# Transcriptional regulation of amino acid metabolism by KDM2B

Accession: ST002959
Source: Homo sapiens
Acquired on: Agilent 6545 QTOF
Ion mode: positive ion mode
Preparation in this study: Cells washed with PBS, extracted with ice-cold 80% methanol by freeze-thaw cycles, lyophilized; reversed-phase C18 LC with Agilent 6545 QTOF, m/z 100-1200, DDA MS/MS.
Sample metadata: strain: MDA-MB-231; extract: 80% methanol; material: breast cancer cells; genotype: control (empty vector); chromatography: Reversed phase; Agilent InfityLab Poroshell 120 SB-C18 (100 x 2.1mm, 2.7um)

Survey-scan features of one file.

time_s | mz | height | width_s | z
145 | 260.1966 | 3.5e5 | 2 | -
145 | 437.1323 | 2.4e5 | 5 | 1
145 | 175.9849 | 2.4e5 | 36 | -
145 | 323.0628 | 2.3e5 | 4 | -
145 | 173.9846 | 2.2e5 | 27 | -
145 | 91.0392 | 2.1e5 | 8 | -
145 | 190.9998 | 1.8e5 | 5 | -
145 | 161.9810 | 1.8e5 | 9 | -
145 | 144.0653 | 1.3e6 | 6 | -
146 | 120.9809 | 4.5e5 | 90 | -
146 | 233.1127 | 3.1e5 | 4 | -
147 | 219.1334 | 2.3e5 | 5 | -
148 | 247.1283 | 9.9e5 | 4 | -
148 | 260.1601 | 8.7e5 | 4 | 1
148 | 237.0862 | 2.6e5 | 4 | -
148 | 269.2832 | 2.0e5 | 148 | -
149 | 232.0261 | 4.0e5 | 7 | -
149 | 362.1130 | 3.5e5 | 6 | 1
149 | 114.0914 | 3.4e5 | 3 | -
149 | 216.0537 | 2.3e5 | 6 | -
149 | 162.0757 | 2.3e5 | 6 | -
149 | 139.0863 | 1.9e5 | 109 | -
150 | 235.1686 | 2.0e5 | 97 | -
150 | 115.0755 | 6.5e5 | 7 | -
150 | 285.1777 | 4.7e5 | 4 | -
150 | 639.0973 | 3.1e5 | 6 | 1
150 | 447.2017 | 2.0e5 | 4 | -
150 | 323.0901 | 1.9e5 | 6 | -
150 | 432.2378 | 1.9e5 | 5 | -
150 | 578.2958 | 1.8e5 | 3 | -
150 | 147.0761 | 1.8e5 | 37 | -
150 | 347.1485 | 1.8e5 | 4 | -
151 | 311.1231 | 5.3e5 | 5 | -
151 | 305.1697 | 2.4e5 | 4 | -
151 | 156.0650 | 2.3e5 | 5 | -
152 | 177.1592 | 2.5e5 | 6 | -
152 | 277.0240 | 1.9e5 | 6 | -
152 | 180.1015 | 5.2e5 | 6 | -
152 | 162.9685 | 2.1e5 | 33 | -
152 | 106.0500 | 1.5e5 | 131 | -
153 | 176.0373 | 1.3e6 | 6 | -
153 | 149.9607 | 6.8e5 | 95 | -
153 | 351.1751 | 4.1e5 | 4 | 1
153 | 108.0445 | 2.1e5 | 9 | -
153 | 237.0901 | 1.8e5 | 4 | -
154 | 125.0710 | 1.4e6 | 9 | -
154 | 242.0626 | 2.4e5 | 5 | -
154 | 278.1238 | 2.0e5 | 4 | -
154 | 177.0421 | 1.1e6 | 8 | -
154 | 177.9556 | 4.0e5 | 110 | -
154 | 195.0526 | 3.1e5 | 10 | -
154 | 124.0392 | 1.6e5 | 20 | -
155 | 294.0565 | 1.7e5 | 8 | -
156 | 173.0285 | 3.0e5 | 23 | -
157 | 192.0861 | 8.8e5 | 4 | -
157 | 167.9711 | 3.8e5 | 101 | -
157 | 191.9713 | 2.2e5 | 130 | -
157 | 247.1280 | 1.7e5 | 4 | -
157 | 233.1490 | 1.3e6 | 5 | -
157 | 202.0704 | 2.7e5 | 7 | -
158 | 371.6040 | 3.6e5 | 6 | 2
159 | 253.1176 | 2.0e5 | 5 | -
159 | 333.1647 | 1.5e5 | 4 | -
159 | 435.2084 | 2.8e5 | 5 | 1
159 | 307.1855 | 1.5e5 | 8 | -
160 | 232.0258 | 4.4e5 | 8 | -
160 | 285.1773 | 3.8e5 | 5 | -
160 | 362.1131 | 3.8e5 | 5 | -
160 | 639.0959 | 3.7e5 | 5 | -
160 | 216.0535 | 2.7e5 | 7 | -
160 | 277.0237 | 2.3e5 | 7 | -
160 | 447.2021 | 2.1e5 | 4 | -
160 | 347.1482 | 2.1e5 | 5 | -
160 | 578.4405 | 2.0e5 | 3 | -
160 | 432.2376 | 1.9e5 | 4 | -
160 | 363.1198 | 1.9e5 | 5 | -
160 | 578.2947 | 1.9e5 | 3 | -
160 | 448.2074 | 1.6e5 | 3 | -
160 | 162.1118 | 1.6e5 | 5 | -
161 | 91.0392 | 2.0e5 | 5 | -
161 | 96.0447 | 1.6e5 | 97 | -
161 | 215.1387 | 1.5e5 | 5 | -
162 | 113.0344 | 1.8e5 | 4 | -
163 | 364.1160 | 3.2e5 | 5 | 1
163 | 314.0911 | 2.7e5 | 7 | -
163 | 177.1594 | 2.1e5 | 7 | -
163 | 267.1001 | 1.9e5 | 6 | -
165 | 615.9705 | 1.9e5 | 148 | -
165 | 254.1019 | 1.5e5 | 5 | -
165 | 402.0928 | 5.2e5 | 5 | 1
165 | 84.9601 | 2.9e5 | 622 | -
166 | 319.1132 | 6.0e5 | 5 | 1
167 | 162.9685 | 1.9e5 | 20 | -
168 | 102.9705 | 5.2e5 | 112 | -
169 | 150.9686 | 9.1e5 | 116 | -
169 | 288.0638 | 3.9e5 | 5 | -
170 | 107.0524 | 1.1e6 | 7 | -
170 | 223.9794 | 1.1e6 | 6 | -
170 | 237.9950 | 2.8e5 | 6 | -
170 | 175.9848 | 2.6e5 | 21 | -
170 | 221.1490 | 1.8e5 | 12 | -
172 | 159.9689 | 1.9e5 | 131 | -
173 | 261.1437 | 7.3e5 | 4 | 1
173 | 186.0757 | 2.5e5 | 6 | -
174 | 146.0809 | 1.4e6 | 6 | -
174 | 362.0850 | 5.9e5 | 4 | 1
174 | 235.6336 | 2.6e5 | 8 | 2
174 | 193.9869 | 2.2e5 | 23 | -
174 | 237.0862 | 2.0e5 | 4 | -
175 | 86.0605 | 1.4e6 | 6 | -
175 | 191.1385 | 3.5e5 | 4 | -
176 | 152.0563 | 1.1e6 | 5 | -
176 | 160.0753 | 6.8e5 | 4 | -
177 | 537.1682 | 1.2e6 | 4 | 1
177 | 291.0689 | 1.0e6 | 5 | 1
177 | 177.1020 | 4.7e5 | 4 | -
177 | 552.1783 | 2.8e5 | 4 | 1
177 | 445.1822 | 2.5e5 | 4 | 1
177 | 559.1508 | 2.2e5 | 4 | -
177 | 400.0303 | 1.5e5 | 4 | 1
177 | 307.0431 | 1.5e5 | 5 | -
178 | 313.0943 | 2.0e5 | 6 | -
178 | 700.0931 | 1.7e5 | 6 | 1
178 | 203.1384 | 6.9e5 | 4 | -
178 | 221.0916 | 5.0e5 | 4 | -
179 | 276.1435 | 5.2e5 | 18 | -
179 | 131.0702 | 2.0e5 | 6 | -
180 | 249.0534 | 2.4e5 | 6 | -
180 | 209.1259 | 1.7e5 | 4 | 2
180 | 300.0835 | 1.7e5 | 5 | -
181 | 194.1171 | 4.5e5 | 19 | -
181 | 119.0854 | 4.2e5 | 545 | -
183 | 523.1136 | 6.5e5 | 4 | 1
183 | 233.0588 | 5.4e5 | 5 | -
183 | 349.9858 | 3.4e5 | 5 | -
183 | 337.0800 | 2.7e5 | 4 | -
183 | 289.0249 | 2.2e5 | 5 | 1
183 | 91.0393 | 2.1e5 | 56 | -
183 | 312.1218 | 1.5e5 | 6 | -
183 | 191.1459 | 2.1e5 | 159 | -
184 | 196.0025 | 1.2e6 | 35 | -
184 | 86.0605 | 4.8e5 | 7 | -
186 | 83.0496 | 2.9e5 | 6 | -
186 | 198.0730 | 2.8e5 | 4 | -
186 | 86.0968 | 3.9e5 | 5 | -
186 | 330.0587 | 2.2e5 | 4 | -
187 | 375.1139 | 3.7e5 | 4 | 1
187 | 449.1326 | 1.8e5 | 6 | 1
188 | 122.0270 | 1.3e6 | 5 | -
188 | 148.0422 | 1.1e6 | 10 | -
188 | 362.1014 | 6.3e5 | 4 | 1
188 | 278.9852 | 2.0e5 | 5 | -
188 | 211.0742 | 1.5e5 | 5 | -
188 | 189.1232 | 4.5e5 | 4 | -
188 | 292.9643 | 3.6e5 | 5 | -
188 | 262.1643 | 2.4e5 | 7 | -
188 | 220.0438 | 1.7e5 | 5 | -
189 | 247.1281 | 2.2e5 | 4 | -
190 | 124.0392 | 1.7e5 | 189 | -
191 | 269.1123 | 2.3e5 | 4 | -
191 | 188.1277 | 2.0e5 | 7 | -
192 | 152.0704 | 2.9e5 | 9 | -
193 | 86.0605 | 3.6e5 | 221 | -
193 | 430.2285 | 1.8e5 | 4 | 1
193 | 164.0914 | 1.6e5 | 7 | -
194 | 380.1120 | 1.2e6 | 4 | 1
194 | 333.5688 | 3.3e5 | 5 | 2
195 | 666.1309 | 7.0e5 | 5 | 1
195 | 114.0663 | 2.9e5 | 4 | -
195 | 270.1443 | 1.9e5 | 20 | -
195 | 373.2071 | 1.9e5 | 4 | 1
196 | 204.0861 | 1.0e6 | 4 | -
196 | 249.1438 | 2.8e5 | 4 | -
196 | 253.1174 | 2.6e5 | 4 | 1
199 | 115.0391 | 6.0e5 | 6 | -
199 | 263.1595 | 4.4e5 | 4 | -
199 | 218.1017 | 3.2e5 | 4 | -
200 | 200.0910 | 5.0e5 | 4 | -
200 | 193.9870 | 2.3e5 | 23 | -
200 | 328.1495 | 1.8e5 | 24 | -
202 | 189.1231 | 1.0e6 | 4 | -
202 | 487.1106 | 2.0e5 | 6 | -
203 | 350.1007 | 6.8e5 | 4 | 1
203 | 161.9810 | 2.4e5 | 58 | -
204 | 310.1388 | 1.1e6 | 4 | 1
204 | 151.0964 | 1.2e6 | 4 | -
204 | 168.1229 | 6.8e5 | 4 | -
204 | 196.1537 | 5.2e5 | 4 | -
204 | 202.0707 | 1.9e5 | 4 | -
205 | 215.0478 | 4.0e5 | 4 | -
205 | 327.1210 | 3.8e5 | 4 | -
207 | 343.0934 | 1.5e5 | 4 | 2
207 | 253.1173 | 3.3e5 | 4 | -
208 | 297.1074 | 7.2e5 | 4 | 1
208 | 187.0077 | 2.8e5 | 207 | -
208 | 114.0663 | 2.6e5 | 4 | -
210 | 350.1007 | 6.4e5 | 5 | -
210 | 181.9867 | 1.3e6 | 224 | -
210 | 104.9635 | 5.6e5 | 189 | -
210 | 194.1171 | 5.5e5 | 27 | 1
